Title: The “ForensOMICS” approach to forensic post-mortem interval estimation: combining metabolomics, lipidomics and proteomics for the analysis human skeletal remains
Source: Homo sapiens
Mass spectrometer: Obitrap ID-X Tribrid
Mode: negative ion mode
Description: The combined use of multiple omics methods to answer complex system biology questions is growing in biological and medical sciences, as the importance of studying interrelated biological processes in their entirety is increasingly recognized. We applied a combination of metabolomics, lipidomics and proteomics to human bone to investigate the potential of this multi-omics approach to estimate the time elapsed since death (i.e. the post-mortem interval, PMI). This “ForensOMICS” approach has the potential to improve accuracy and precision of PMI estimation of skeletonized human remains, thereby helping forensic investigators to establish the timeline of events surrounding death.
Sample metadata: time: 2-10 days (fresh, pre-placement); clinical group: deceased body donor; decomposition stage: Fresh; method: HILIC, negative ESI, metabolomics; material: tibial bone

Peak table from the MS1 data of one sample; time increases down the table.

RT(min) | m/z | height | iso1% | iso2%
3.38 | 763.573 | 8.2e4 | - | -
3.38 | 370.242 | 7.7e4 | - | -
3.38 | 406.269 | 7.6e4 | - | -
3.38 | 411.268 | 7.0e4 | - | -
3.38 | 431.191 | 7.0e4 | - | -
3.38 | 688.390 | 6.1e4 | - | -
3.38 | 538.420 | 6.0e4 | - | -
3.38 | 740.602 | 5.7e4 | - | -
3.38 | 484.328 | 5.4e4 | - | -
3.38 | 557.455 | 5.1e4 | - | -
3.38 | 541.372 | 5.1e4 | - | -
3.38 | 660.522 | 4.7e4 | - | -
3.38 | 677.473 | 4.6e4 | - | -
3.38 | 531.344 | 4.6e4 | - | -
3.38 | 377.294 | 4.5e4 | - | -
3.38 | 988.618 | 4.2e4 | - | -
3.38 | 688.578 | 4.1e4 | - | -
3.38 | 572.341 | 3.9e4 | - | -
3.38 | 1050.612 | 3.8e4 | 46 | -
3.38 | 586.325 | 3.7e4 | - | -
3.38 | 612.298 | 3.7e4 | - | -
3.38 | 596.391 | 3.6e4 | - | -
3.38 | 782.576 | 3.5e4 | - | -
3.38 | 601.376 | 3.4e4 | - | -
3.38 | 457.244 | 3.3e4 | - | -
3.38 | 571.333 | 3.1e4 | - | -
3.38 | 351.250 | 3.1e4 | - | -
3.38 | 701.476 | 3.1e4 | - | -
3.38 | 719.480 | 3.0e4 | - | -
3.38 | 712.504 | 2.9e4 | - | -
3.38 | 352.253 | 2.9e4 | - | -
3.38 | 465.168 | 2.8e4 | - | -
3.38 | 562.304 | 2.7e4 | - | -
3.38 | 592.295 | 1.1e5 | - | -
3.38 | 685.169 | 6.2e4 | 32 | -
3.38 | 729.512 | 5.7e4 | - | -
3.38 | 643.531 | 5.2e4 | - | -
3.38 | 806.622 | 4.9e4 | - | -
3.38 | 753.156 | 4.5e4 | - | -
3.38 | 985.600 | 4.4e4 | 59 | -
3.38 | 396.846 | 4.1e4 | - | -
3.38 | 732.438 | 4.1e4 | - | -
3.38 | 1033.622 | 3.7e4 | - | -
3.38 | 371.235 | 3.6e4 | - | -
3.38 | 431.320 | 2.9e4 | - | -
3.38 | 781.506 | 2.8e4 | 78 | -
3.39 | 549.195 | 5.8e4 | - | -
3.39 | 691.186 | 4.0e4 | - | -
3.39 | 468.895 | 3.2e4 | - | -
3.39 | 787.461 | 2.7e4 | - | -
3.40 | 381.193 | 1.3e5 | 25 | -
3.40 | 483.326 | 1.2e5 | - | -
3.40 | 466.301 | 9.8e4 | 37 | -
3.40 | 617.182 | 6.7e4 | 31 | -
3.40 | 683.420 | 6.5e4 | - | -
3.40 | 441.279 | 5.7e4 | - | -
3.40 | 589.515 | 5.4e4 | - | -
3.40 | 536.197 | 5.3e4 | - | -
3.40 | 513.298 | 4.9e4 | 33 | -
3.40 | 409.289 | 4.4e4 | - | -
3.40 | 477.156 | 4.2e4 | - | -
3.40 | 855.447 | 4.1e4 | - | -
3.40 | 375.256 | 3.9e4 | - | -
3.40 | 666.451 | 3.6e4 | - | -
3.40 | 377.248 | 3.5e4 | - | -
3.40 | 727.496 | 3.3e4 | - | -
3.40 | 600.810 | 3.3e4 | - | -
3.40 | 555.212 | 3.3e4 | - | -
3.40 | 661.399 | 3.2e4 | - | -
3.40 | 625.259 | 3.1e4 | - | -
3.40 | 376.106 | 3.0e4 | - | -
3.40 | 1080.723 | 3.0e4 | - | -
3.40 | 471.157 | 2.9e4 | - | -
3.40 | 487.377 | 2.7e4 | - | -
3.41 | 511.174 | 1.3e5 | 36 | -
3.41 | 405.302 | 1.2e5 | 29 | -
3.41 | 397.087 | 1.2e5 | 25 | -
3.41 | 648.368 | 9.0e4 | - | -
3.41 | 731.438 | 8.8e4 | - | -
3.41 | 396.257 | 7.5e4 | - | -
3.41 | 805.620 | 7.4e4 | - | -
3.41 | 451.175 | 7.4e4 | 26 | -
3.41 | 600.373 | 7.3e4 | - | -
3.41 | 419.351 | 7.3e4 | 29 | -
3.41 | 433.294 | 7.1e4 | 27 | -
3.41 | 422.111 | 7.0e4 | - | -
3.41 | 570.337 | 6.9e4 | - | -
3.41 | 687.575 | 6.4e4 | - | -
3.41 | 987.615 | 6.4e4 | - | -
3.41 | 377.299 | 5.6e4 | - | -
3.41 | 711.503 | 5.5e4 | - | -
3.41 | 593.297 | 5.4e4 | - | -
3.41 | 618.351 | 5.4e4 | - | -
3.41 | 650.367 | 5.3e4 | - | -
3.41 | 494.329 | 5.0e4 | 39 | -
3.41 | 773.485 | 4.8e4 | - | -
3.41 | 642.376 | 4.7e4 | - | -
3.41 | 534.282 | 4.5e4 | 30 | -
3.41 | 764.576 | 4.2e4 | 46 | -
3.41 | 689.392 | 3.7e4 | - | -
3.41 | 582.399 | 3.5e4 | - | -
3.41 | 359.261 | 3.5e4 | - | -
3.41 | 612.389 | 3.4e4 | - | -
3.41 | 498.389 | 3.4e4 | - | -
3.41 | 617.475 | 3.4e4 | - | -
3.41 | 519.389 | 3.3e4 | - | -
3.41 | 789.659 | 3.3e4 | - | -
3.41 | 536.405 | 3.3e4 | - | -
3.41 | 528.290 | 3.1e4 | - | -
3.41 | 477.341 | 2.9e4 | - | -
3.41 | 619.491 | 2.9e4 | - | -
3.41 | 751.496 | 2.9e4 | - | -
3.41 | 481.208 | 2.8e4 | - | -
3.41 | 474.156 | 2.8e4 | - | -
3.41 | 414.078 | 2.7e4 | - | -
3.42 | 633.341 | 6.0e4 | 54 | -
3.42 | 415.232 | 5.9e4 | 34 | -
3.42 | 464.834 | 3.7e4 | - | -
3.42 | 559.304 | 3.6e4 | - | -
3.42 | 532.823 | 3.5e4 | - | -
3.42 | 510.347 | 3.1e4 | - | -
3.42 | 413.265 | 3.0e4 | - | -
3.42 | 390.901 | 2.9e4 | - | -
3.43 | 607.323 | 2.9e4 | - | -
3.44 | 772.483 | 7.2e4 | - | -
3.44 | 389.300 | 7.0e4 | - | -
3.44 | 561.301 | 6.4e4 | - | -
3.44 | 755.638 | 6.3e4 | 55 | -
3.44 | 425.337 | 5.3e4 | - | -
3.44 | 686.428 | 4.1e4 | - | -
3.44 | 728.494 | 4.1e4 | - | -
3.44 | 649.370 | 4.1e4 | - | -
3.44 | 644.381 | 4.0e4 | - | -
3.44 | 417.323 | 3.7e4 | - | -
3.44 | 444.342 | 3.6e4 | - | -
3.44 | 517.388 | 3.5e4 | 48 | -
3.44 | 619.565 | 3.2e4 | - | -
3.44 | 534.355 | 3.2e4 | - | -
3.45 | 730.436 | 1.4e5 | - | -
3.45 | 675.387 | 9.3e4 | - | -
3.45 | 495.366 | 5.3e4 | - | -
3.45 | 469.127 | 5.0e4 | - | -
3.46 | 369.157 | 1.2e5 | 26 | 11
3.46 | 639.355 | 5.9e4 | 47 | -
3.46 | 366.086 | 3.1e4 | - | -
3.47 | 477.368 | 3.9e4 | - | -
3.48 | 827.495 | 5.8e4 | 80 | -
3.48 | 494.150 | 4.5e4 | - | -
3.48 | 599.327 | 3.0e4 | - | -
3.48 | 471.309 | 2.8e4 | - | -
3.49 | 387.095 | 5.8e4 | 36 | -
3.51 | 746.165 | 8.6e4 | 71 | -
3.52 | 719.146 | 9.2e4 | 71 | 78
3.52 | 567.345 | 6.7e4 | - | -
3.52 | 454.371 | 6.3e4 | - | -
3.54 | 524.370 | 9.5e4 | - | -
3.54 | 470.358 | 9.3e4 | 34 | -
3.54 | 588.836 | 5.7e4 | - | -
3.54 | 448.848 | 3.1e4 | - | -
3.55 | 443.339 | 6.6e4 | - | -
3.55 | 468.342 | 5.4e4 | - | -
3.55 | 441.323 | 3.7e4 | - | -
3.56 | 451.352 | 6.9e4 | 35 | -
3.56 | 442.327 | 3.1e4 | - | -
3.57 | 466.243 | 9.8e4 | 35 | -
3.57 | 763.462 | 8.8e4 | 55 | 25
3.59 | 471.258 | 4.7e4 | 32 | -
3.60 | 444.222 | 9.9e4 | 40 | 11
3.60 | 596.487 | 3.1e4 | - | -
3.68 | 1075.577 | 4.2e4 | 67 | 35
3.68 | 565.329 | 2.9e4 | - | -
3.70 | 1029.586 | 3.2e4 | 57 | -
3.74 | 577.445 | 3.0e4 | - | -
3.74 | 582.472 | 2.7e4 | - | -
3.78 | 559.471 | 4.4e4 | 47 | -
3.78 | 730.826 | 3.6e4 | - | -
3.79 | 656.823 | 5.8e4 | - | -
3.81 | 693.492 | 3.3e4 | 59 | -
3.82 | 582.413 | 3.4e4 | 35 | -
3.83 | 451.341 | 4.2e4 | 38 | -
3.84 | 459.325 | 6.6e4 | 37 | -
3.85 | 662.839 | 4.7e4 | - | -
3.85 | 516.836 | 3.2e4 | - | -
3.86 | 423.325 | 5.0e4 | - | -
3.91 | 566.245 | 1.2e5 | 34 | 54
3.91 | 452.268 | 9.1e4 | 27 | 73
3.91 | 473.253 | 3.0e4 | - | -
3.92 | 444.237 | 6.4e4 | 34 | 34
3.93 | 442.240 | 6.2e4 | - | -
3.95 | 463.894 | 2.7e4 | - | -
4.03 | 425.304 | 4.3e4 | 37 | -
4.03 | 446.261 | 3.0e4 | - | -
4.04 | 423.310 | 9.9e4 | - | -
4.04 | 1167.695 | 6.1e4 | 64 | -
4.04 | 617.476 | 3.3e4 | - | -
4.07 | 495.302 | 1.0e5 | 40 | 38
4.07 | 412.121 | 8.6e4 | 28 | -
4.07 | 522.321 | 6.0e4 | 43 | -
4.07 | 424.313 | 3.1e4 | - | -
4.09 | 794.507 | 5.5e4 | 54 | -
